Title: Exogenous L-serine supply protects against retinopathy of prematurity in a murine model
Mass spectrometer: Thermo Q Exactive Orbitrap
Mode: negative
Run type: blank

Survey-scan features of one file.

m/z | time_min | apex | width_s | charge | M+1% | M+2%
108.055 | 10.17 | 1.2e4 | 22 | - | - | -
161.046 | 10.17 | 1.1e4 | 12 | - | - | -
154.981 | 10.17 | 1.1e4 | 40 | - | - | -
117.019 | 10.17 | 1.0e4 | 33 | - | - | -
89.013 | 10.17 | 1.0e4 | 29 | - | - | -
156.055 | 10.17 | 1.0e4 | 55 | - | - | -
174.066 | 10.17 | 1.0e4 | 15 | - | - | -
170.046 | 10.17 | 6.6e3 | 28 | - | - | -
180.076 | 10.17 | 6.4e3 | 42 | - | - | -
132.038 | 10.17 | 6.4e3 | 33 | - | - | -
147.055 | 10.17 | 6.3e3 | 14 | - | - | -
115.029 | 10.17 | 6.3e3 | 32 | - | - | -
151.050 | 10.17 | 6.3e3 | 30 | - | - | -
232.083 | 10.17 | 5.9e3 | 17 | - | - | -
176.056 | 10.17 | 5.7e3 | 29 | - | - | -
240.088 | 10.17 | 5.7e3 | 32 | - | - | -
220.083 | 10.17 | 5.5e3 | 18 | - | - | -
175.042 | 10.21 | 8.0e3 | 58 | - | - | -
143.035 | 10.21 | 7.6e3 | 15 | - | - | -
88.465 | 10.21 | 5.4e3 | 90 | - | - | -
176.928 | 10.24 | 2.2e4 | 97 | - | - | -
106.020 | 10.24 | 1.5e4 | 25 | - | - | -
200.057 | 10.24 | 7.8e3 | 30 | - | - | -
78.364 | 10.24 | 6.5e3 | 50 | - | - | -
127.050 | 10.24 | 5.7e3 | 51 | - | - | -
172.916 | 10.26 | 2.0e4 | 42 | - | - | -
196.935 | 10.26 | 9.9e3 | 68 | - | - | -
76.957 | 10.26 | 9.6e3 | 79 | - | - | -
120.019 | 10.28 | 3.5e4 | 110 | - | - | -
223.073 | 10.28 | 6.0e3 | 29 | - | - | -
96.984 | 10.31 | 2.2e4 | 372 | - | - | -
191.055 | 10.31 | 1.6e4 | 13 | - | - | -
154.911 | 10.31 | 1.1e4 | 42 | - | - | -
321.100 | 10.31 | 5.9e3 | 33 | - | - | -
164.082 | 10.33 | 1.0e4 | 38 | - | - | -
188.938 | 10.35 | 2.4e4 | 201 | - | - | -
175.061 | 10.35 | 2.4e4 | 15 | - | - | -
216.921 | 10.35 | 1.2e4 | 14 | - | - | -
173.046 | 10.35 | 9.5e3 | 10 | - | - | -
110.043 | 10.35 | 8.3e3 | 39 | - | - | -
108.032 | 10.35 | 8.1e3 | 36 | - | - | -
172.070 | 10.35 | 6.0e3 | 26 | - | - | -
143.035 | 10.35 | 5.8e3 | 22 | - | - | -
109.003 | 10.35 | 5.4e3 | 28 | - | - | -
181.013 | 10.40 | 2.4e4 | 7 | - | - | -
87.008 | 10.40 | 6.0e3 | 15 | - | - | -
106.020 | 10.42 | 1.1e4 | 26 | - | - | -
175.023 | 10.42 | 1.1e4 | 17 | - | - | -
285.270 | 10.42 | 5.9e3 | 66 | - | - | -
136.990 | 10.42 | 5.5e3 | 11 | - | - | -
172.998 | 10.45 | 2.0e4 | 29 | - | - | -
189.077 | 10.45 | 1.8e4 | 25 | - | - | -
149.046 | 10.45 | 1.8e4 | 7 | - | - | -
119.024 | 10.45 | 1.2e4 | 26 | - | - | -
119.039 | 10.45 | 1.2e4 | 40 | - | - | -
164.045 | 10.45 | 7.0e3 | 39 | - | - | -
222.926 | 10.45 | 6.4e3 | 197 | - | - | -
322.885 | 10.45 | 6.1e3 | 187 | - | - | -
94.029 | 10.45 | 5.9e3 | 18 | - | - | -
162.959 | 10.47 | 3.2e4 | 185 | - | - | -
159.029 | 10.47 | 7.1e3 | 57 | - | - | -
270.880 | 10.47 | 6.4e3 | 60 | - | - | -
94.963 | 10.50 | 3.7e4 | 43 | - | - | -
174.961 | 10.50 | 2.6e4 | 202 | - | - | -
156.950 | 10.50 | 1.1e4 | 178 | - | - | -
297.767 | 10.50 | 5.4e3 | 47 | - | - | -
486.135 | 10.52 | 5.5e3 | 33 | - | - | -
100.984 | 10.54 | 2.2e4 | 209 | - | - | -
74.993 | 10.54 | 7.9e3 | 36 | - | - | -
164.034 | 10.54 | 7.0e3 | 152 | - | - | -
103.998 | 10.54 | 6.5e3 | 75 | - | - | -
149.046 | 10.59 | 1.6e4 | 24 | - | - | -
175.061 | 10.59 | 1.5e4 | 21 | - | - | -
218.975 | 10.59 | 1.4e4 | 203 | - | - | -
316.927 | 10.59 | 6.0e3 | 90 | - | - | -
256.913 | 10.61 | 7.8e3 | 144 | - | - | -
78.363 | 10.61 | 5.9e3 | 14 | - | - | -
221.804 | 10.61 | 5.6e3 | 80 | - | - | -
194.996 | 10.63 | 2.0e4 | 7 | - | - | -
178.962 | 10.63 | 6.9e3 | 195 | - | - | -
234.931 | 10.66 | 2.6e4 | 199 | - | - | -
216.921 | 10.66 | 1.4e4 | 25 | - | - | -
177.039 | 10.70 | 1.3e4 | 22 | - | - | -
168.004 | 10.73 | 5.4e3 | 79 | - | - | -
161.044 | 10.75 | 3.4e4 | 8 | - | - | -
101.023 | 10.75 | 1.1e4 | 18 | - | - | -
182.996 | 10.75 | 9.9e3 | 10 | - | - | -
78.364 | 10.75 | 5.7e3 | 26 | - | - | -
136.990 | 10.75 | 5.5e3 | 38 | - | - | -
197.993 | 10.77 | 2.4e4 | 203 | - | - | -
129.018 | 10.79 | 1.9e4 | 18 | - | - | -
114.055 | 10.79 | 6.4e3 | 16 | - | - | -
221.030 | 10.82 | 3.1e4 | 203 | - | - | -
111.970 | 10.82 | 2.1e4 | 8 | - | - | -
276.931 | 10.82 | 9.4e3 | 26 | - | - | -
370.868 | 10.84 | 1.6e4 | 189 | - | - | -
145.013 | 10.84 | 1.6e4 | 16 | - | - | -
136.862 | 10.84 | 5.8e3 | 33 | - | - | -
205.070 | 10.86 | 3.4e4 | 19 | - | - | -
74.993 | 10.86 | 9.0e3 | 15 | - | - | -
